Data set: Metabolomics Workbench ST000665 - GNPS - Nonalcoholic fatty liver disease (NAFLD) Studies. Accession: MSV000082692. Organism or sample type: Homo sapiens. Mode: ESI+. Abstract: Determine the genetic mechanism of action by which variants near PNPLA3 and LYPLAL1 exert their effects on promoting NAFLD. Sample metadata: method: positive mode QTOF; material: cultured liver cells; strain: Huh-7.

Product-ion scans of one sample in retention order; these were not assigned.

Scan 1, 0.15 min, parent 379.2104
214.9533 / 100; 280.0937 / 37; 149.0228 / 37;
256.9684 / 23; 258.9675 / 20; 258.9435 / 18;
232.9664 / 17; 256.9990 / 12; 279.0937 / 12;
275.0056 / 10; 172.9437 / 10; 196.9468 / 9;
379.2126 / 9; 154.9339 / 8; 257.9673 / 7;
318.9770 / 7; 260.9594 / 7; 319.0652 / 6;
202.0485 / 6; 230.9017 / 5; 249.0775 / 5;
201.0469 / 5

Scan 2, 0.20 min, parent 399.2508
338.9524 / 100; 256.9520 / 37; 299.1469 / 24;
199.0628 / 18; 296.2801 / 13; 356.9581 / 9;
59.0598 / 9; 381.2962 / 6; 274.9574 / 6;
214.9424 / 5; 180.9686 / 5; 98.9718 / 3;
216.9393 / 3; 339.0677 / 2; 83.0823 / 2;
143.0056 / 2

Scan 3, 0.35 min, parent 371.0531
195.0261 / 100; 268.2501 / 49; 116.9621 / 41;
328.9923 / 28; 268.1237 / 9; 59.0599 / 9;
310.9756 / 9; 268.9352 / 9; 353.1356 / 8;
354.1942 / 7; 353.1490 / 6; 354.1009 / 5;
129.0478 / 5; 184.8470 / 4; 93.0662 / 3;
70.0614 / 3; 159.0074 / 3; 354.1407 / 3;
353.0341 / 3; 134.9742 / 2

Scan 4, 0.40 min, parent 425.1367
260.9274 / 100; 96.9216 / 30; 284.9720 / 21;
202.9682 / 14; 120.9670 / 10; 160.0414 / 5;
269.0002 / 5; 343.0364 / 4; 112.8960 / 4;
393.2291 / 4; 186.9966 / 4; 244.9540 / 4;
342.9348 / 3; 268.8287 / 3; 365.0821 / 3;
261.0832 / 3; 261.1052 / 2; 261.0331 / 2;
343.1474 / 2; 176.0692 / 2; 104.9927 / 2

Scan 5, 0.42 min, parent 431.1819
431.1797 / 100; 234.9167 / 14; 136.9397 / 11;
332.8945 / 9; 274.0999 / 9; 273.0894 / 8;
181.0641 / 4; 257.0976 / 4; 168.9497 / 2;
251.0282 / 1; 413.1628 / 1; 371.1058 / 1;
349.1431 / 1; 180.0578 / 1; 349.1090 / 1;
333.1739 / 1; 255.0808 / 1; 332.9569 / 1;
371.1230 / 1; 152.0595 / 1; 249.0276 / 1;
166.9506 / 1

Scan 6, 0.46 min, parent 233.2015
233.2017 / 100; 151.1224 / 17; 69.0460 / 15;
150.9755 / 3; 83.0868 / 1; 55.0565 / 1;
190.1271 / 1; 131.0909 / 1

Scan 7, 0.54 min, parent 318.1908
113.0608 / 100; 301.1674 / 21; 55.0208 / 21;
318.1912 / 17

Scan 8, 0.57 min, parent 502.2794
502.2798 / 100; 88.0770 / 35; 415.2110 / 29;
119.0861 / 16; 135.0806 / 4; 281.1379 / 3;
70.0666 / 1; 500.6741 / 1; 485.3563 / 1;
295.1157 / 1

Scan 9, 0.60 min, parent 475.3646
475.3628 / 100; 376.2599 / 84; 59.0625 / 16;
100.1128 / 10; 302.1839 / 2; 60.0659 / 2;
292.1988 / 2

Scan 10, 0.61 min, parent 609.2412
195.0362 / 100; 609.2405 / 31; 116.9681 / 10

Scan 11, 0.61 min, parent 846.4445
415.2098 / 100; 432.2365 / 43; 281.1384 / 15;
119.0860 / 15; 846.4377 / 13; 135.0810 / 7;
397.2013 / 5; 295.1184 / 5; 413.8874 / 2

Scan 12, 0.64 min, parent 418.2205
119.0863 / 100; 418.2188 / 95; 120.0892 / 75;
401.2030 / 48; 121.0928 / 26; 135.0795 / 13;
383.2228 / 11; 117.0718 / 8; 122.0955 / 7;
105.0713 / 6; 121.0653 / 6; 267.1269 / 5;
281.1372 / 5; 201.1129 / 5; 107.0858 / 5;
93.0699 / 4; 91.0558 / 4; 279.2320 / 4;
137.0927 / 4; 133.0675 / 4; 92.0545 / 3;
129.0489 / 2

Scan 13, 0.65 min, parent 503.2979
88.0770 / 100; 416.2146 / 75; 119.0861 / 40;
415.2101 / 28; 89.0800 / 21; 120.0884 / 16;
135.0806 / 10; 282.1422 / 10; 281.1401 / 4;
70.0672 / 3; 107.0861 / 3; 398.1953 / 3

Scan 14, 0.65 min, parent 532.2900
532.2879 / 100; 118.0867 / 96; 415.2048 / 29;
119.0840 / 18; 515.3553 / 9; 117.1042 / 8;
116.1065 / 4; 135.0829 / 3; 281.1238 / 2

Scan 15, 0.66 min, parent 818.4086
415.2105 / 100; 432.2387 / 40; 818.4105 / 23;
387.1754 / 14; 119.0854 / 11; 404.2112 / 11;
281.1405 / 6; 437.2009 / 4; 135.0821 / 3;
295.1167 / 2

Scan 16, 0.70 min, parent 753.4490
437.1929 / 100; 453.1677 / 29; 753.4565 / 14;
339.1206 / 9; 438.1972 / 5; 416.2148 / 4;
415.2121 / 4; 439.2000 / 4; 433.2394 / 3;
432.2381 / 2

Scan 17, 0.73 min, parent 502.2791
502.2803 / 100; 88.0771 / 39; 415.2127 / 32;
119.0861 / 18; 135.0805 / 4; 281.1398 / 4;
70.0667 / 1; 500.6807 / 1; 295.1180 / 1

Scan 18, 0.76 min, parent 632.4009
438.1971 / 100; 632.4026 / 41; 437.1941 / 21;
467.3239 / 10; 614.3948 / 5; 339.2654 / 5;
200.1027 / 4; 294.1448 / 3; 356.2940 / 3;
277.1219 / 3; 276.1336 / 3; 365.1795 / 3;
268.2302 / 3; 615.3784 / 2; 348.1562 / 2

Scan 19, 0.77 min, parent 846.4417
415.2118 / 100; 432.2384 / 43; 846.4423 / 16;
119.0865 / 13; 281.1395 / 8; 135.0811 / 4;
397.2010 / 2; 295.1186 / 2

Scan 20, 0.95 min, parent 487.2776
427.0090 / 100; 59.0621 / 42; 445.0215 / 39;
195.0322 / 37; 470.3570 / 34; 293.2119 / 31;
470.3705 / 28; 215.0507 / 23; 452.3338 / 22;
469.2794 / 17; 469.1663 / 17; 443.1255 / 17;
73.0745 / 16; 215.0771 / 15; 338.2134 / 14;
320.2204 / 14; 100.1121 / 13; 242.2032 / 12;
88.0800 / 8; 88.0741 / 7; 195.0392 / 7;
470.1818 / 6

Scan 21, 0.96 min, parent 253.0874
195.0358 / 100; 116.9680 / 66; 59.0628 / 35;
253.0896 / 10; 134.9786 / 7; 114.9496 / 4;
88.9376 / 3

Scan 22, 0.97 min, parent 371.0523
371.0526 / 100; 195.0358 / 90; 116.9694 / 52;
268.2663 / 34; 329.0148 / 27; 59.0633 / 22;
353.2613 / 18; 295.0056 / 13; 184.8521 / 10;
134.9769 / 10; 353.0406 / 8; 310.9825 / 4;
135.1179 / 4; 268.9594 / 4; 114.9514 / 4;
178.0358 / 3; 293.1790 / 3; 338.0395 / 2;
293.0031 / 2; 293.0224 / 2

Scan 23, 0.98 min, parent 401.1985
401.1957 / 100; 59.0625 / 23; 302.2694 / 7;
240.1348 / 7; 341.2026 / 5; 289.0717 / 5;
239.1313 / 3; 257.1436 / 3; 258.1438 / 2;
254.1941 / 2; 300.1536 / 2; 341.0916 / 2;
299.1849 / 2; 100.1139 / 2; 384.2373 / 2;
281.1738 / 1; 296.9557 / 1; 185.1319 / 1;
239.1438 / 1; 343.2165 / 1; 281.1598 / 1;
301.1449 / 1

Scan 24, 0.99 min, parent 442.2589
442.2589 / 100; 100.1122 / 100; 83.0868 / 8;
425.3053 / 7; 425.2398 / 5; 263.1275 / 5;
382.2279 / 5; 321.2253 / 4; 313.1216 / 4;
322.1338 / 4; 200.9837 / 3; 119.0853 / 3;
321.1315 / 3; 397.2086 / 3; 55.0585 / 2;
180.9813 / 2; 322.2184 / 2

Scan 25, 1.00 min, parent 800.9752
792.4647 / 100; 709.9257 / 46; 279.1703 / 36;
653.3860 / 19; 580.4034 / 16; 800.9847 / 14;
467.3280 / 13; 726.3668 / 8; 750.4837 / 7;
609.2971 / 7; 356.2894 / 6; 339.2563 / 5;
200.1028 / 5; 496.2612 / 5; 783.4796 / 4;
639.3359 / 4; 326.1224 / 4; 639.3777 / 4;
698.3878 / 4; 667.4265 / 4; 627.3193 / 3;
538.2693 / 3

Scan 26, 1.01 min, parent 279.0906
279.0932 / 100; 98.9758 / 63; 201.0468 / 48;
158.9967 / 41; 149.0233 / 29; 159.0326 / 28;
219.0572 / 9; 219.0207 / 6; 177.0076 / 5;
219.0921 / 4; 173.0513 / 4; 177.0444 / 3;
171.0339 / 3; 116.9874 / 3; 183.0371 / 2;
95.0874 / 2; 179.1422 / 2; 121.0294 / 2;
99.0132 / 1

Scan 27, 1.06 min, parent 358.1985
341.0953 / 100; 59.0621 / 21; 323.2190 / 16;
256.9670 / 13; 299.1639 / 8; 60.0675 / 6;
341.2207 / 6; 196.9236 / 5; 341.1736 / 5;
165.0683 / 4; 323.2517 / 4; 298.1702 / 4;
265.0619 / 3; 239.1323 / 3; 323.1420 / 3;
131.0846 / 3; 247.0486 / 3; 233.0367 / 2;
69.0784 / 2; 93.0692 / 2; 91.0558 / 2;
152.0575 / 2

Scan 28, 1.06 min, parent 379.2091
149.0231 / 100; 280.0968 / 83; 343.2097 / 63;
258.9646 / 35; 249.0900 / 34; 214.9522 / 34;
100.1100 / 30; 258.9442 / 25; 256.9676 / 25;
59.0619 / 24; 145.1030 / 23; 319.2374 / 22;
71.0887 / 16; 136.0982 / 15; 361.2775 / 12;
55.0577 / 12; 279.1009 / 10; 275.0110 / 10;
119.0855 / 10; 256.9969 / 10; 321.2511 / 8;
172.1254 / 8

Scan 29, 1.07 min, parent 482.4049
184.0730 / 100; 482.4053 / 18; 283.1773 / 16;
465.3773 / 7; 464.3191 / 7; 124.9994 / 4;
86.0965 / 4; 195.0380 / 4; 362.1143 / 4;
422.1996 / 4; 363.2156 / 3; 299.2587 / 2;
133.0851 / 2

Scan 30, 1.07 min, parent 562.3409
544.3427 / 100; 184.0712 / 92; 195.0376 / 17;
368.2318 / 15; 217.0146 / 13; 502.2210 / 12;
368.1640 / 11; 482.4103 / 10; 461.1804 / 10;
244.2578 / 9; 217.0271 / 8; 336.1932 / 8;
133.0822 / 5; 116.9673 / 5; 104.1059 / 5;
283.1616 / 4; 477.2067 / 2
